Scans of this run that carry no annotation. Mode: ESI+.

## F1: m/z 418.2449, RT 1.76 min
strong (>30%): 402.1994 401.2001
medium (5-30%): 391.2914 384.3191 383.3111 377.3517 375.2652 374.2513 373.3643 363.2860 361.1809 359.2212 356.2531 342.2789 331.2651 321.2051 317.2815 307.2395 305.1302 299.2692 293.1880 289.2738 288.3432 277.1866 275.1016 273.2687 265.1852 263.2207 249.1779 233.1617 221.0179 213.2140 123.0976 113.0258
weak (<5%): 247.2064 235.2146

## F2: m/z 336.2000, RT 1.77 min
strong (>30%): 319.1384 318.1926
medium (5-30%): 308.2325 301.1408 300.2785 290.2084 285.1387 278.2354 275.9568 274.2220 273.2601 269.3074 258.1831 248.1662 222.2536 204.0777 169.1522 164.1200 157.1212 137.0829 123.1494 113.0814 111.1421 101.1090
weak (<5%): 293.9742 293.1951 277.0958 247.1161 238.2395 218.2095 216.1800 206.1530 197.1067 178.1915 131.1548 99.0680

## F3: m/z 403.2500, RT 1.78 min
strong (>30%): 403.2477 386.2980 385.2784
medium (5-30%): 368.3708 367.3613 361.2647 357.3301 345.2582 343.1390 340.4032 329.3044 305.0315 283.2960 273.2392
weak (<5%): 394.2400 359.2581 358.3642 341.2993 339.2534 327.1091 326.2869 315.2272 289.2515 272.1836 271.1128 255.1324 249.2821 241.1965 213.1017 199.1588 197.0232 183.1933 153.1383 136.9998 123.1394 109.1472

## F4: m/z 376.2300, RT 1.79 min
strong (>30%): 359.1496 341.2750 157.0524
medium (5-30%): 358.0789 316.2166 299.2262 171.1345 169.1507 141.0941 123.1546 115.0979 112.9843 111.1120 109.1507 99.0604 97.0328
weak (<5%): 333.2385 331.1869 325.1734 313.2230 301.1701 288.3108 284.9670 246.1069 215.1767 211.0786 195.1877 183.1027 153.1511 143.1645 142.1621 139.0666 137.1389 127.1549 125.0951 101.1238

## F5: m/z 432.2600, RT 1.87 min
strong (>30%): 415.2438
medium (5-30%): 414.4004 397.2023 302.1299 113.0698
weak (<5%): 396.2707 387.2758 381.1970 374.1805 372.3165 369.2870 365.2763 357.1510 355.1905 321.0786 285.1545 227.1577 213.1362 211.1501 195.1414 185.1721 171.0461 169.1905 167.0141 157.1066 155.1490 153.1270 139.0910 137.1117 127.0380 125.0898 123.0534 111.0832 109.1209 101.1321 99.0249

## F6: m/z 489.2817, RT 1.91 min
strong (>30%): 480.8178 472.2916 471.2912
medium (5-30%): 478.3059 454.3568 453.4517 447.4042 445.3122 443.3947 431.2957 429.2840 427.3007 426.3220 415.2234 412.2921 401.2451 391.0907 389.1251 385.2661 377.1351 375.2002 369.1399 359.1108 327.2739 316.3002 299.2767 283.1977 271.2701 270.1649 269.1466 251.2500 249.0717
weak (<5%): 435.3692 425.4070 302.1944 242.9703

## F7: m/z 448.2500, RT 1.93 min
strong (>30%): 431.2333 430.4221 413.1189
medium (5-30%): 397.1853 388.2379 385.3372 381.2308 371.2372 318.1564 301.1508 204.0905 187.1210 169.0644 165.1100 157.0820 155.1919 141.1229 125.1001 123.0317 115.0136 113.0521 111.1137 109.1089 101.0654 99.1363 97.0694
weak (<5%): 432.0539 429.3488 257.2386 243.0344 229.1890 225.1041 183.0402 171.1028 137.1259 135.1171

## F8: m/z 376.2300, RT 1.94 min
strong (>30%): 359.2086 341.1355 157.0509 99.0333
medium (5-30%): 331.1595 313.2380 299.0604 171.1435 169.1315 123.0875 115.0698 113.1094 109.1289 101.1207
weak (<5%): 323.2320 316.2068 309.2574 301.2976 246.2526 241.2091 229.2867 215.1707 203.1306 201.1281 195.1775 185.1616 183.1097 155.1960 153.1248 151.1892 141.0836 139.0780 137.0659 124.8726 111.1421 95.0969

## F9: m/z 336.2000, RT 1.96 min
strong (>30%): 319.1987 318.2157
medium (5-30%): 308.3190 301.2209 300.2332 292.2356 290.2254 285.2325 278.2201 249.2115 248.1880 222.1741 208.9133 169.1785 137.1184 131.0983 123.0820 115.1497 113.0922 111.1009 101.0939 99.0276 97.0922
weak (<5%): 277.1196 261.2097 240.1324 232.0810 220.0804 201.9586 191.2470 189.1718 187.1495 181.1379 177.2038 155.1592 121.9858

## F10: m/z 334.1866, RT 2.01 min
strong (>30%): 317.2508 316.2013 101.0693
medium (5-30%): 299.1371 292.2862 289.2239 288.3364 270.9291 267.0789 258.8675 257.0761 218.1510 204.1401 194.8874 187.2113 171.1658 169.1475 167.0133 157.1128 155.1794 153.1232 149.1541 141.1550 137.1366 131.1553 123.1331 115.1565 113.1043 111.1453 99.0403 97.0847
weak (<5%): 290.3039 274.1271 243.1757 229.0522 215.0864

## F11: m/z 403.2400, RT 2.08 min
strong (>30%): 386.1974 385.2823
medium (5-30%): 375.2651 371.3004 368.3108 367.3531 359.3459 358.2929 357.3503 345.2741 343.3234 341.2141 340.2708 329.2414 328.3727 315.2483 305.1116 299.1482 291.3220 289.1851 284.3118 273.1700 272.2108 271.1048 255.1718 247.1284 228.7719 211.1004 197.1061 187.1747 183.1376 181.1391 123.1065
weak (<5%): 349.4324 326.2844 195.0403

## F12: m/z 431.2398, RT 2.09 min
strong (>30%): 415.1310
medium (5-30%): 397.2118 113.1216 99.0047
weak (<5%): 413.6628 396.1348 387.2697 381.1684 373.1679 369.1916 365.2682 355.1401 320.9915 302.2746 285.1630 257.2886 255.1806 227.0780 213.1221 183.0855 171.1128 169.0514 167.1516 163.1745 157.0847 151.1198 141.1228 139.0795 137.1325 127.1051 125.1516 123.0482 111.1026 109.0820 101.0256 97.0776

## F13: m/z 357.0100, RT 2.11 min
strong (>30%): 357.0091
medium (5-30%): 311.0031 296.9875 247.0928
weak (<5%): 338.9975 313.0190 310.0094 295.9940 295.0091 267.0133 252.9977 248.0962 240.9981 229.0825 160.0605 143.0816

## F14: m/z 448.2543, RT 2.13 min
strong (>30%): 431.2205 430.1542 318.1842
medium (5-30%): 413.3285 412.4962 403.2641 397.2316 385.1626 381.2828 373.2589 371.2541 301.1853 243.1295 214.9420 204.0974 187.0943 169.0403 157.1227 141.0595 139.0984 125.1205 123.0798 115.0710 113.0477 111.0895 109.0529 101.0879 99.1091 97.0679
weak (<5%): 431.9517 227.2846 213.1288 183.1282 171.1160 143.0902 137.1159

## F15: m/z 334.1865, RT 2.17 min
strong (>30%): 334.1816 317.1577 316.2241
medium (5-30%): 299.2048 290.0645 274.1548 271.1548 257.0798 215.1138 204.1946 171.1256 169.1186 167.1832 157.1120 153.1439 149.0619 141.0602 138.9513 131.0433 125.0892 123.0717 115.0915 113.1423 111.1120 109.0339 101.0680 99.1385 97.0322 95.0428
weak (<5%): 276.0016 243.2212 211.0948 181.0785 173.0746 161.9882 155.0299

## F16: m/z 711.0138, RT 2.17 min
strong (>30%): 357.0089 355.0119
medium (5-30%): 711.0131 356.0153
weak (<5%): 665.0090 311.0023 309.0065 296.9867 294.9907 247.0923 122.0813

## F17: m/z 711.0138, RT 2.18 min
strong (>30%): 693.3087 664.9592 356.9989 354.9789
medium (5-30%): 702.1862 694.3311 692.4037 679.1998 678.0977 665.9995 623.2969 612.8875 611.1837 610.1420 592.2546 581.2809 579.2971 378.9946 358.0622 355.9928 311.0092
weak (<5%): 675.6017 667.2808 651.4432 635.5376 621.2816 550.5342 481.3320 467.2786 465.2390 425.2842 423.1868 399.0683 365.2148 309.1149 295.0824

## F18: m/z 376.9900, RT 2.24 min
strong (>30%): 376.9940 330.9885 286.9984
medium (5-30%): 316.9736
weak (<5%): 359.2496 344.1187 288.8968 249.9681 169.0866 123.0805 109.1025 104.9339 101.0600 99.0442 96.9068

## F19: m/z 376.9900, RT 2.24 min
strong (>30%): 359.2399 331.0238
medium (5-30%): 368.1064 360.2522 358.3482 345.2387 342.2170 341.1874 332.1368 319.2185 317.1393 289.2426 195.0982 158.1989 157.1524 123.0906 99.0997
weak (<5%): 349.3012 334.8791 333.1983 316.2131 315.2034 313.2489 302.1549 301.1023 300.2030 299.2013 249.2054 239.2321 235.1820 224.0597 207.1604 193.1765 185.1655 113.0940 109.1283

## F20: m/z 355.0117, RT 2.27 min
strong (>30%): 337.1852 309.0931 295.0642
medium (5-30%): 338.1339 323.2531 319.2354 313.2726 311.1859 310.2531 297.2389 293.1162 281.2296 277.2487 267.0240 255.0572 253.1516 225.1294 223.2279 209.1487 183.1258 181.1107 179.0708 137.1382 123.1496
weak (<5%): 263.2791 251.1978 249.2162 247.1125 239.0640 235.1194 195.1691 193.1656 191.0600 185.1301 165.2101 153.1487

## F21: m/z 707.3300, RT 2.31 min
strong (>30%): 675.2427 643.2643 556.2588 555.3237 524.2210
medium (5-30%): 611.2273 492.2086
weak (<5%): 689.3930 676.0215 647.4081 577.3360 554.4986 525.1005 403.2479

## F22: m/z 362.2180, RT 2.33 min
strong (>30%): 362.2215 345.1856
medium (5-30%): 344.2524 343.3132 330.3043 327.2062 317.2325 302.2176 299.2474 157.1357 115.1244 113.1296 111.1389 101.1391 99.0629 97.1306
weak (<5%): 360.1896 346.1116 316.2919 315.3854 304.2616 295.3166 287.1359 271.2509 227.2711 215.2129 208.2387 201.1905 181.2062 175.2056 171.2051 169.1572 153.1569 141.1443 139.1156 109.1503

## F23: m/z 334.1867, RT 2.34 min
strong (>30%): 334.1881 317.1524
medium (5-30%): 316.2522 299.1722 298.3069 171.2235 169.1176 166.9996 156.9790 149.1206 123.1557 99.0186
weak (<5%): 332.2435 319.0583 306.3163 290.3535 289.1829 288.2263 276.1366 274.2197 272.2779 271.2469 227.1538 225.0756 215.1130 211.1492 204.1332 192.2107 187.0417 155.1620 145.1532 137.1175 131.1249 125.0974 113.1391 109.1467

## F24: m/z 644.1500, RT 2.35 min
strong (>30%): 635.4045 627.4227 626.3813 612.2861 609.4842

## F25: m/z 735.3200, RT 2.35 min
strong (>30%): 492.2133 431.1821
medium (5-30%): 611.2500 524.2402 523.2313 478.1982 389.1712 373.1765
weak (<5%): 643.2781 583.2528 552.2351 510.2243 508.2094 491.2075 460.1888 448.2238 432.1933 401.1709 372.1704 325.1183 209.1051 152.0713

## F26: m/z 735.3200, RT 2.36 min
strong (>30%): 703.3455 552.2248 524.2686
medium (5-30%): 675.3421 671.3428 643.3399 611.3162 584.2896 583.2347 492.2724
weak (<5%): 717.3492 704.1097 605.4274 520.2395 478.2226 431.1690 389.1833 373.1990

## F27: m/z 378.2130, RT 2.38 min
strong (>30%): 361.2829 360.2610 248.1929 115.0451 113.0630 99.0529
medium (5-30%): 350.3461 342.9569 334.3043 333.3013 320.2807 318.2861 315.2971 301.0666 247.1474 227.1583 185.2273 171.1281 169.1831 155.1210 151.0596 142.1411 141.0727 125.0245 123.1450 121.0787 111.0872 109.0633 101.1004 95.1042
weak (<5%): 316.3773 272.2230 219.1950 215.2148 131.0817 129.1670

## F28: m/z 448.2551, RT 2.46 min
strong (>30%): 431.2554 430.3777 318.1789
medium (5-30%): 429.3777 413.2280 412.4297 397.3097 388.2462 385.1846 381.2814 374.1841 371.3129 301.2741 227.0965 204.1901 186.9771 183.1023 169.0647 157.1527 153.1189 141.0829 139.0970 137.0360 125.1345 123.0622 115.0461 113.1191 111.0474 109.0687 101.0645 99.0783 97.0624
weak (<5%): 403.2394 171.0622 155.1579 127.1142

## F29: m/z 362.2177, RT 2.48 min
strong (>30%): 362.2127 345.2072 344.2695
medium (5-30%): 317.3340 232.2256 215.1588 157.0469 123.0941 115.1014 113.0948 111.1280 101.0807 99.0630 97.0333 95.1249
weak (<5%): 334.2279 327.2598 326.2808 320.3844 302.0868 298.1939 295.1804 287.2077 285.1515 281.2579 271.1937 262.2280 248.1616 221.2161 210.1891 181.0577 171.0405 169.0774 155.0412 139.1292 131.0792

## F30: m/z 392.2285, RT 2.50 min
strong (>30%): 375.1576 374.2545 357.1578 157.1336 113.1366 99.1199
medium (5-30%): 384.1676 373.4438 356.4114 350.3445 346.3587 341.2264 337.1276 333.3438 332.2887 330.3691 329.2761 317.1134 280.1631 279.2527 262.2603 227.1240 215.0872 204.1929 171.1475 169.1498 155.1765 153.1150 139.1411 127.0493 125.1281 123.0742 115.1533 111.1394 109.1295 101.1012

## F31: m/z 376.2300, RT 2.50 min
strong (>30%): 359.2097 341.2268 157.0996 99.0854
medium (5-30%): 358.3810 357.3363 344.2851 340.1915 171.0736 169.1631 115.0430 111.0889 97.0699 95.0472
weak (<5%): 348.3143 330.3924 325.2293 316.2390 313.2090 301.0794 299.1480 287.2364 285.1086 246.2517 229.2664 215.1575 183.1476 167.2021 165.1315 142.1758 141.1110 139.0115 127.1459 125.0772 109.1500 101.0801

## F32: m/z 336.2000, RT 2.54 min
strong (>30%): 319.2244 318.3122
medium (5-30%): 304.2136 301.2310 300.2721 291.9714 290.3118 285.1244 279.2524 278.3436 276.1851 275.2836 263.2466 261.2598 254.0468 249.1839 248.2567 236.2788 222.1674 221.0801 206.0967 182.1404 164.0548 141.1314 123.1520 115.0715 111.1391 101.1405 97.0586
weak (<5%): 280.2915 247.2328 239.1418 202.0820 137.1352 113.1421 109.1344

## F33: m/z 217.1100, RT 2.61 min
strong (>30%): 199.1084 173.0375
medium (5-30%): 189.0278 175.9636 175.2250 171.1593 159.1289 158.1808 156.9728 155.1660 147.1602 145.1210 125.1449 121.1444

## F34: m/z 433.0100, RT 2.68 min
strong (>30%): 186.9956 104.9922
medium (5-30%): 268.9987 268.9156
weak (<5%): 186.9141 128.9539

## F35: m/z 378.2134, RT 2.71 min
strong (>30%): 186.9136 142.0999 128.9531 115.0753 99.0437
medium (5-30%): 369.9000 342.1014 298.1008 258.8688 248.8773 221.1818 162.9344 159.9459 106.9407 103.9787 97.0644

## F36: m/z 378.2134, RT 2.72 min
strong (>30%): 361.2146 360.1903 318.2729 297.0101 295.9149 290.2091 248.2122 157.1157 155.1978 141.1377 99.0796
medium (5-30%): 343.2964 334.2105 320.2234 319.2026 315.2277 304.1664 300.9734 292.9596 289.2913 285.2060 278.1698 277.1991 276.1399 275.1396 231.2325 213.1048 159.0578 142.1596 137.1720 123.1357 121.1097 113.1310 111.1341 109.0870 85.0373

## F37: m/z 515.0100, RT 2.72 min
strong (>30%): 268.9987 186.9957
medium (5-30%): 268.9161 104.9922
weak (<5%): 385.1600 350.9184 327.1194 325.1635 295.1517 271.0948 255.1205 253.0908 237.1103 197.0795 195.0999 187.0316 181.0833 137.0574 128.9535 123.0418

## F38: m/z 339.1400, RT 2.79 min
strong (>30%): 322.1170 295.1299 279.1211 251.1260 209.0788 175.0343 123.0418
medium (5-30%): 321.2032 321.1666 321.1330 281.1367 281.1005 277.1772 267.1201 265.1057 257.1126 257.0766 257.0383 256.9644 251.0890 239.0884 235.1311 225.0733 225.0559 223.0945 207.1009 195.1005 193.0840 191.1043 186.9128 181.0845 179.0676 164.9302 163.0735 137.0576 121.0620

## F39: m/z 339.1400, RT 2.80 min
strong (>30%): 321.2406 279.2699 257.0865 251.1599 225.1437 209.0708
medium (5-30%): 322.1603 307.2285 303.3100 295.1814 293.2619 281.1395 277.1425 267.1230 265.1238 249.2396 239.1570 237.2461 235.1588 223.1645 221.1610 219.1797 211.1844 207.1333 195.2142 192.9962 191.0985 183.0394 181.1030 179.1937 167.1879 165.1619 153.0710 137.1337 125.0432 123.0687

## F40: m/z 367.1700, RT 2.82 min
strong (>30%): 307.1522 253.1044 237.1104 193.0840 137.0577 123.0418
medium (5-30%): 349.1605 309.1684 309.1303 307.1906 307.1170 293.1367 285.0721 279.1577 279.1202 267.1214 265.1414 253.1427 251.1259 235.0942 223.0942 209.0789 207.1000 203.1747 203.0297 202.8870 195.1003 195.0634 181.0840 179.0677 177.0893 165.0894 165.0524 164.0811 163.0738 121.0623

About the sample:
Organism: Homo sapiens
Instrument: LTQ Velos ETD
Material: blood plasma
Clinical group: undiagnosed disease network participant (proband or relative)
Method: LC-MS/MS lipidomics positive mode
Title: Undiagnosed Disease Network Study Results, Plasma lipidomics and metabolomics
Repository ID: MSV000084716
